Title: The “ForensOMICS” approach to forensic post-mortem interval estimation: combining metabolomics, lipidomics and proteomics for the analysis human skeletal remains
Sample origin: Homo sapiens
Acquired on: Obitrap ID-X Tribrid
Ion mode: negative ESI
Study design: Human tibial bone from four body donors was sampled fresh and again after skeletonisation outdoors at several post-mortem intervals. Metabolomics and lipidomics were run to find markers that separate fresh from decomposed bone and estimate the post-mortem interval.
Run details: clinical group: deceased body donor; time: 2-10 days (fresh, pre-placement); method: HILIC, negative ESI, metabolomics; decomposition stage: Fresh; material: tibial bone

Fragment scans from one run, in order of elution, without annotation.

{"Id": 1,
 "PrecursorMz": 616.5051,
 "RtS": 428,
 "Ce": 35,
 "data": {"184.043": 0.02,"375.238": 0.15,"424.875": 0.02,"462.285": 0.12,"480.295": 1.00,"498.305": 0.03,"552.335": 0.03,"554.313": 0.06,"570.345": 0.68,"616.503": 0.03}}

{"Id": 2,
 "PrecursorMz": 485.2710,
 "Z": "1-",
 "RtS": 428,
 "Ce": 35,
 "data": {"68.045": 0.04,"100.933": 0.40,"108.993": 0.05,"115.920": 0.31,"116.928": 0.79,"153.022": 0.29,"377.656": 0.04,"425.427": 0.05,"434.983": 0.05,"472.277": 0.05,"485.272": 1.00}}

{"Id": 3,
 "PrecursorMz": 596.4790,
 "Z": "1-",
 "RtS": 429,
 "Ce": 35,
 "data": {"112.985": 0.97,"136.123": 0.85,"137.904": 1.00,"265.065": 0.92,"269.224": 0.94,"357.982": 0.86}}

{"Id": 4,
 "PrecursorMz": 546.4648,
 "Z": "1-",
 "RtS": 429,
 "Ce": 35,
 "data": {"246.979": 0.14,"482.296": 0.79,"500.308": 1.00,"518.597": 0.14}}

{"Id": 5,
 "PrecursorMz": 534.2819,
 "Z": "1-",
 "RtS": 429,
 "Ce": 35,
 "data": {"127.850": 0.39,"157.853": 0.46,"181.187": 0.45,"185.139": 0.43,"229.899": 0.45,"282.926": 0.49,"295.945": 0.43,"410.009": 0.42,"411.979": 0.51,"415.180": 0.48,"470.211": 1.00,"498.306": 0.65,"534.283": 0.73}}

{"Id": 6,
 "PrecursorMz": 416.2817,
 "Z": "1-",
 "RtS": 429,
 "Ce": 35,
 "data": {"84.008": 1.00,"111.940": 0.03,"331.266": 0.07,"407.691": 0.03}}

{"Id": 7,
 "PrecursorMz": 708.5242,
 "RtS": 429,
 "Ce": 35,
 "data": {"164.928": 1.00,"200.162": 0.79,"225.287": 0.73,"255.145": 0.83,"317.356": 0.81,"552.158": 0.80}}

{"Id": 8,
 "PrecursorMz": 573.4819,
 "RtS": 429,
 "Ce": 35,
 "data": {"103.870": 0.44,"106.093": 0.49,"164.926": 1.00,"170.841": 0.38,"174.955": 0.45,"196.029": 0.46,"303.338": 0.44,"385.866": 0.47,"407.953": 0.43,"444.431": 0.50,"455.385": 0.46,"481.296": 0.87,"509.328": 0.46}}

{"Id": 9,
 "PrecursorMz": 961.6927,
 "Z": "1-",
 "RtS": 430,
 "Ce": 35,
 "data": {"102.874": 0.40,"105.848": 0.66,"106.098": 0.50,"122.015": 0.52,"150.900": 0.73,"236.277": 0.98,"312.071": 0.85,"344.229": 0.87,"361.775": 0.88,"481.904": 0.83,"639.944": 0.87,"874.592": 1.00,"902.988": 0.94}}

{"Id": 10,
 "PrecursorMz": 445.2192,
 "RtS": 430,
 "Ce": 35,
 "data": {"68.995": 0.33,"104.953": 0.14,"112.985": 1.00,"195.815": 0.05,"238.887": 0.05,"315.034": 0.04,"371.909": 0.05,"407.278": 0.05}}

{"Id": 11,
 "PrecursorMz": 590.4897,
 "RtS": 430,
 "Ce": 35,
 "data": {"112.985": 0.84,"132.978": 0.61,"182.143": 0.56,"240.974": 0.55,"346.148": 0.56,"401.250": 0.66,"590.489": 1.00}}

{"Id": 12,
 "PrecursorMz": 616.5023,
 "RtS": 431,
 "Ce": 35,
 "data": {"88.045": 0.02,"91.975": 0.02,"159.027": 0.02,"184.043": 0.02,"229.753": 0.02,"375.237": 0.18,"447.243": 0.02,"453.772": 0.02,"462.284": 0.11,"480.295": 1.00,"552.336": 0.03,"554.313": 0.06,"570.345": 0.85}}

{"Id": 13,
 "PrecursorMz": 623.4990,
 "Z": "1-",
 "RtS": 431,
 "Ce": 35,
 "data": {"110.926": 0.95,"195.192": 1.00,"211.085": 0.91,"214.164": 0.95,"261.774": 0.94,"504.160": 1.00}}

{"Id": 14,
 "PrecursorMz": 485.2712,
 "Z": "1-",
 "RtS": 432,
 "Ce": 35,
 "data": {"89.904": 0.23,"100.933": 0.31,"106.879": 0.28,"116.928": 0.44,"153.022": 0.83,"165.215": 0.25,"456.944": 0.27,"475.119": 0.28,"485.273": 1.00}}

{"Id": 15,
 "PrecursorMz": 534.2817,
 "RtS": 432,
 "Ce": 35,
 "data": {"71.009": 0.82,"103.911": 0.83,"134.998": 0.99,"148.107": 0.87,"203.903": 0.76,"222.013": 0.92,"296.721": 0.89,"493.183": 1.00,"507.701": 0.97}}

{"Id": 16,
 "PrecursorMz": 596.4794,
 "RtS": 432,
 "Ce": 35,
 "data": {"120.070": 0.73,"131.133": 0.86,"232.854": 0.77,"341.134": 0.82,"389.262": 0.89,"439.185": 1.00,"593.759": 0.88}}

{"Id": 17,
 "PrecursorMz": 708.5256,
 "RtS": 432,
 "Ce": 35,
 "data": {"93.974": 0.84,"163.994": 0.86,"172.934": 0.86,"175.121": 0.85,"386.281": 1.00,"438.807": 0.85,"589.525": 0.98,"616.974": 0.77}}

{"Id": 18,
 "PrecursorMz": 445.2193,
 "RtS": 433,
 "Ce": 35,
 "data": {"68.995": 0.32,"81.087": 0.04,"104.954": 0.08,"112.985": 1.00,"272.236": 0.04,"289.253": 0.04,"333.756": 0.04,"347.681": 0.04,"351.419": 0.04,"352.363": 0.04,"441.878": 0.04}}

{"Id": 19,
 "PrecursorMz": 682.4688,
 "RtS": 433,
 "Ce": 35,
 "data": {"83.952": 0.08,"100.933": 1.00,"115.920": 0.57,"123.855": 0.09,"147.185": 0.08,"158.974": 0.96,"201.856": 0.08,"367.671": 0.08,"534.848": 0.09,"560.456": 0.09,"565.367": 0.09,"636.044": 0.09,"639.735": 0.08,"645.535": 0.08}}

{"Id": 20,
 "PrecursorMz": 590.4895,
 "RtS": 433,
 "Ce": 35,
 "data": {"103.998": 0.67,"106.057": 0.84,"116.120": 0.67,"169.908": 0.70,"300.176": 0.79,"334.229": 0.76,"404.821": 0.74,"472.652": 0.76,"505.198": 0.81,"584.555": 1.00}}

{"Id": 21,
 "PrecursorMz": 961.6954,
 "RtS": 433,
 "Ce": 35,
 "data": {"98.046": 0.45,"108.007": 0.54,"114.093": 0.53,"117.077": 0.58,"132.975": 0.65,"143.945": 0.64,"166.945": 0.64,"309.375": 0.91,"362.255": 0.83,"569.783": 1.00}}

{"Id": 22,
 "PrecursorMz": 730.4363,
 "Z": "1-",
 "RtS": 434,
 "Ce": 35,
 "data": {"100.933": 0.06,"144.081": 0.05,"158.975": 0.10,"363.349": 0.05,"462.288": 0.26,"463.290": 0.49,"468.192": 0.05,"552.339": 0.17,"553.340": 0.59,"594.385": 0.10,"595.387": 0.50,"643.312": 0.05,"685.438": 1.00}}

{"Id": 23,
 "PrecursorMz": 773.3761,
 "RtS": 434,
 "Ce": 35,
 "data": {"100.933": 0.21,"115.920": 0.17,"125.972": 0.08,"158.974": 0.34,"183.944": 0.09,"184.116": 0.10,"197.817": 0.10,"363.156": 0.11,"462.284": 0.34,"463.286": 0.41,"594.381": 0.30,"595.384": 1.00,"672.364": 0.12,"727.480": 0.91}}

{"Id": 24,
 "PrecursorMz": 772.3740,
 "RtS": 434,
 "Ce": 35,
 "data": {"100.933": 0.20,"115.920": 0.13,"158.013": 0.04,"158.974": 0.22,"375.236": 0.08,"375.295": 0.05,"462.284": 0.68,"489.323": 0.11,"585.621": 0.05,"594.381": 1.00,"683.189": 0.05,"695.062": 0.05,"705.378": 0.05,"726.478": 0.62}}

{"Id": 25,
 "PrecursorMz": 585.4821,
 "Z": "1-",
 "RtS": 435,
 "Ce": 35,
 "data": {"123.899": 0.40,"131.028": 0.38,"139.006": 1.00,"287.710": 0.40,"322.349": 0.48,"351.708": 0.49,"373.354": 0.44,"583.098": 0.44}}

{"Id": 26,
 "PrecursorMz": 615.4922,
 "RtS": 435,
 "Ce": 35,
 "data": {"193.195": 1.00,"206.913": 0.99,"305.130": 0.97,"407.237": 0.93,"613.760": 1.00}}

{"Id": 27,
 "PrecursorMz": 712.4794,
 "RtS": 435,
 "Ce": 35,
 "data": {"100.934": 0.92,"106.037": 0.26,"115.921": 0.65,"158.976": 1.00,"400.332": 0.23,"507.130": 0.23,"621.526": 0.24}}

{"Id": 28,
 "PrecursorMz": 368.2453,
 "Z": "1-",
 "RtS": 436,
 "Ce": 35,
 "data": {"97.031": 0.14,"111.145": 0.15,"123.832": 0.14,"199.045": 0.38,"200.790": 0.13,"224.076": 0.51,"251.998": 0.23,"268.066": 0.18,"296.097": 0.38,"324.092": 1.00}}

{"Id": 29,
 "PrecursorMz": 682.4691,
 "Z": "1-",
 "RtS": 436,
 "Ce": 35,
 "data": {"100.933": 0.84,"106.147": 0.02,"115.920": 0.50,"141.162": 0.02,"158.975": 1.00,"263.265": 0.02,"329.207": 0.02,"332.670": 0.02,"407.285": 0.02}}

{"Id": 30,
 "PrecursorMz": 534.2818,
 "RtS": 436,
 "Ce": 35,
 "data": {"78.087": 0.87,"100.892": 0.68,"107.988": 0.67,"138.925": 0.72,"281.964": 0.82,"298.859": 0.68,"315.095": 0.65,"413.755": 0.89,"436.863": 0.69,"498.306": 1.00}}

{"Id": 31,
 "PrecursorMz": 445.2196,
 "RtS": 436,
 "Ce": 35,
 "data": {"68.995": 0.26,"93.902": 0.06,"104.953": 0.12,"112.985": 1.00,"113.935": 0.05,"136.133": 0.06,"164.204": 0.05,"234.762": 0.05,"285.353": 0.05,"376.157": 0.06,"380.971": 0.06}}

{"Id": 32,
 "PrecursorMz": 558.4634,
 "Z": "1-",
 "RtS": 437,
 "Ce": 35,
 "data": {"80.874": 0.38,"106.982": 0.32,"107.973": 0.34,"118.120": 0.34,"123.866": 0.30,"145.024": 0.38,"161.183": 0.36,"242.077": 0.36,"558.463": 1.00}}

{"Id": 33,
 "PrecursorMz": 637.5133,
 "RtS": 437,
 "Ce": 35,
 "data": {"84.009": 0.16,"112.985": 1.00,"140.824": 0.12,"181.923": 0.13,"267.057": 0.13,"287.221": 0.14,"350.658": 0.11,"400.243": 0.14,"426.053": 0.12,"496.029": 0.14,"573.718": 0.14,"607.058": 0.11}}

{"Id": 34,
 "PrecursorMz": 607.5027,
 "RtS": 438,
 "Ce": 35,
 "data": {"84.008": 0.04,"195.138": 0.11,"206.057": 0.04,"219.138": 0.13,"223.133": 0.37,"247.133": 0.24,"263.127": 0.05,"267.268": 0.07,"280.094": 0.14,"291.122": 0.27,"293.174": 0.05,"337.164": 1.00,"504.344": 0.15,"561.414": 0.08}}

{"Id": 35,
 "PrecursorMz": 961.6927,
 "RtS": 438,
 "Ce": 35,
 "data": {"111.131": 0.54,"114.039": 0.61,"132.081": 0.64,"143.891": 0.70,"226.891": 0.74,"357.813": 0.85,"373.739": 0.89,"448.480": 0.89,"543.578": 0.92,"843.557": 1.00,"917.956": 0.92}}

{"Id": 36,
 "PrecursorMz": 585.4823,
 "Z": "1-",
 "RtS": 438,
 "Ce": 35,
 "data": {"82.093": 0.40,"103.937": 0.43,"137.053": 0.41,"139.006": 1.00,"143.116": 0.39,"173.007": 0.37,"303.940": 0.36,"305.007": 0.36,"479.228": 0.46}}

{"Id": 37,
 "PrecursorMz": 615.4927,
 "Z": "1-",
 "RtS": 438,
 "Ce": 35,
 "data": {"77.965": 0.83,"132.080": 1.00,"206.012": 0.96,"216.887": 0.87,"336.363": 0.96,"356.791": 0.94}}

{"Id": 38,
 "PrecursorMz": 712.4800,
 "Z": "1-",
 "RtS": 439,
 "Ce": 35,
 "data": {"83.053": 0.06,"91.092": 0.06,"100.934": 0.89,"106.124": 0.10,"115.921": 0.42,"158.976": 1.00,"229.963": 0.08,"330.161": 0.07,"402.820": 0.07,"455.312": 0.07}}

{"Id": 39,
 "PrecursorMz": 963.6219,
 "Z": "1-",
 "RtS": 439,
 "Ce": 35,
 "data": {"163.050": 0.31,"169.134": 0.32,"176.910": 0.27,"234.086": 0.30,"249.133": 0.33,"255.232": 0.89,"255.788": 0.34,"281.247": 1.00,"286.704": 0.38,"309.279": 0.69,"696.318": 0.49,"881.129": 0.38}}

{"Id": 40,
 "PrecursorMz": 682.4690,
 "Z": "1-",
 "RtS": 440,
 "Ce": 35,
 "data": {"100.933": 0.92,"101.015": 0.08,"115.920": 0.53,"124.897": 0.07,"128.096": 0.08,"133.033": 0.08,"158.974": 1.00,"159.167": 0.07,"177.068": 0.09,"290.983": 0.08,"318.860": 0.08,"365.392": 0.09}}

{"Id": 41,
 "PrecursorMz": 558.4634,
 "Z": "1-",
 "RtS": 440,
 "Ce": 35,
 "data": {"77.786": 0.09,"79.451": 0.10,"85.627": 0.10,"85.653": 0.09,"99.312": 0.09,"106.175": 0.09,"173.406": 1.00,"356.810": 0.10,"364.611": 0.10,"469.768": 0.09,"476.019": 0.09}}

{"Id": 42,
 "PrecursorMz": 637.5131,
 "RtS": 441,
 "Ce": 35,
 "data": {"97.070": 0.64,"112.985": 0.71,"488.979": 0.68,"498.838": 0.63,"520.204": 0.66,"552.497": 1.00,"572.466": 0.64,"632.039": 0.59}}

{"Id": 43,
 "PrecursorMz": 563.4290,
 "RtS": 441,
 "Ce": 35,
 "data": {"100.933": 0.07,"123.082": 0.03,"158.975": 0.07,"164.084": 0.04,"291.884": 0.04,"563.430": 1.00}}

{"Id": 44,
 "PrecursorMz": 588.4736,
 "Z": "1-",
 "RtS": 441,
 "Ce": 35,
 "data": {"74.236": 0.14,"75.160": 0.13,"131.864": 0.12,"147.295": 0.23,"147.303": 0.29,"147.313": 0.68,"147.322": 0.27,"147.331": 0.20,"170.128": 0.15,"173.408": 1.00,"193.593": 0.15,"460.580": 0.15,"552.495": 0.23}}

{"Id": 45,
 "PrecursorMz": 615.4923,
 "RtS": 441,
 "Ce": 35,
 "data": {"157.107": 0.80,"223.081": 0.83,"251.000": 0.98,"253.731": 0.77,"263.864": 1.00,"555.342": 0.92}}

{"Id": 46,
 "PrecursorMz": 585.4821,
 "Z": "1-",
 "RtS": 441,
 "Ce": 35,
 "data": {"84.038": 0.40,"96.024": 0.40,"96.960": 0.43,"139.006": 1.00,"301.014": 0.32,"314.993": 0.34,"365.288": 0.35,"365.743": 0.45,"402.357": 0.44,"529.462": 0.40}}

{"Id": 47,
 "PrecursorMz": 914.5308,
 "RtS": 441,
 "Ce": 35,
 "data": {"93.983": 0.23,"112.985": 1.00,"117.995": 0.29,"132.910": 0.32,"137.090": 0.35,"234.012": 0.39,"259.981": 0.50,"412.997": 0.45,"442.785": 0.56}}

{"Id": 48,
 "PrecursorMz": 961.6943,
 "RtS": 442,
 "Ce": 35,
 "data": {"124.845": 0.52,"188.109": 0.70,"253.278": 0.83,"253.925": 0.81,"254.957": 0.74,"293.840": 0.83,"466.474": 1.00,"859.058": 0.86,"915.464": 0.95,"917.943": 0.85}}

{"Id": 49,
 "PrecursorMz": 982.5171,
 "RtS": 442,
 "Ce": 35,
 "data": {"112.985": 0.74,"119.085": 0.69,"130.125": 0.57,"177.095": 0.74,"202.128": 0.82,"672.385": 0.99,"725.691": 0.83,"875.230": 1.00,"916.361": 0.99}}

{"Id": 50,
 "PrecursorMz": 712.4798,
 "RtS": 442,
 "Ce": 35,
 "data": {"84.110": 0.51,"98.084": 0.54,"100.933": 1.00,"115.921": 0.65,"139.977": 0.51,"144.107": 0.53,"158.975": 0.82,"163.960": 0.51,"216.820": 0.51,"242.861": 0.58,"245.742": 0.51,"602.840": 0.55,"630.006": 0.52}}

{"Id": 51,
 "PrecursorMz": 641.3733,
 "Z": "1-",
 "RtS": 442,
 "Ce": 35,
 "data": {"89.907": 0.25,"159.093": 0.20,"304.892": 0.22,"438.901": 0.20,"443.472": 0.22,"465.272": 0.57,"473.209": 0.22,"476.873": 0.21,"507.321": 0.51,"535.977": 0.20,"597.369": 1.00}}

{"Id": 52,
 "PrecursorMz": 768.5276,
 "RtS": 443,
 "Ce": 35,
 "data": {"99.008": 0.07,"106.047": 0.08,"128.075": 0.10,"181.915": 0.12,"186.067": 0.14,"206.033": 0.14,"207.194": 0.12,"215.804": 0.13,"228.958": 0.13,"255.232": 1.00,"451.310": 0.15,"570.258": 0.15,"718.535": 0.79,"758.697": 0.16}}

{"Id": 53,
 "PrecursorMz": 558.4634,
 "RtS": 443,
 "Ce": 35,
 "data": {"74.017": 0.17,"76.465": 0.19,"117.966": 0.18,"123.801": 0.18,"147.258": 0.17,"147.293": 0.28,"147.302": 0.33,"147.312": 0.71,"147.321": 0.38,"147.330": 0.36,"147.339": 0.26,"173.400": 0.43,"173.409": 1.00,"185.454": 0.18}}

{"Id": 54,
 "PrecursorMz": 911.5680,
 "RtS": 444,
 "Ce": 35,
 "data": {"112.985": 1.00,"143.867": 0.19,"151.946": 0.20,"152.192": 0.20,"165.952": 0.24,"180.972": 0.29,"209.104": 0.20,"236.940": 0.24,"267.728": 0.24,"276.706": 0.24,"334.903": 0.31,"399.975": 0.25,"493.179": 0.26,"715.571": 0.59}}

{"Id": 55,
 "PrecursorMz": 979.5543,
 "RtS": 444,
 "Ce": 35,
 "data": {"112.985": 1.00,"153.160": 0.26,"199.992": 0.39,"248.959": 0.52,"342.094": 0.39,"532.135": 0.44,"535.879": 0.34,"595.500": 0.34}}

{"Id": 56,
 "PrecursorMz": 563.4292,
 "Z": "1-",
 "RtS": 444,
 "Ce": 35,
 "data": {"164.083": 0.06,"211.132": 0.04,"212.220": 0.03,"249.148": 0.06,"293.137": 0.05,"563.430": 1.00}}

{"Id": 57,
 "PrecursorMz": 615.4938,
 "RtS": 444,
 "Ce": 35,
 "data": {"77.988": 0.81,"110.945": 0.76,"348.910": 0.80,"413.874": 1.00,"438.684": 0.71}}

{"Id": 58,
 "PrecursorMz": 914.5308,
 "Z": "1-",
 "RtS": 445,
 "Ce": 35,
 "data": {"106.078": 0.19,"111.916": 0.19,"112.985": 1.00,"116.030": 0.19,"125.920": 0.20,"166.954": 0.27,"169.098": 0.25,"170.085": 0.26,"248.206": 0.30,"261.973": 0.27,"462.683": 0.31,"737.915": 0.33,"868.595": 0.49,"889.576": 0.33}}

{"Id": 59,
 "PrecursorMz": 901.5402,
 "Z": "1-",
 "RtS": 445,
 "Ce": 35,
 "data": {"98.878": 0.26,"102.956": 0.50,"148.037": 0.33,"170.090": 0.39,"178.108": 0.39,"253.722": 0.45,"307.048": 0.45,"318.359": 0.44,"331.819": 0.41,"331.920": 0.44,"416.026": 0.51,"532.373": 0.47,"693.442": 0.46,"715.575": 1.00}}

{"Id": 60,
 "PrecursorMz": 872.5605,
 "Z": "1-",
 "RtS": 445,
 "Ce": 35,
 "data": {"97.914": 0.20,"112.985": 1.00,"145.171": 0.39,"290.060": 0.31,"314.007": 0.37,"323.183": 0.34,"340.416": 0.40,"385.911": 0.41,"408.478": 0.39,"737.364": 0.42}}
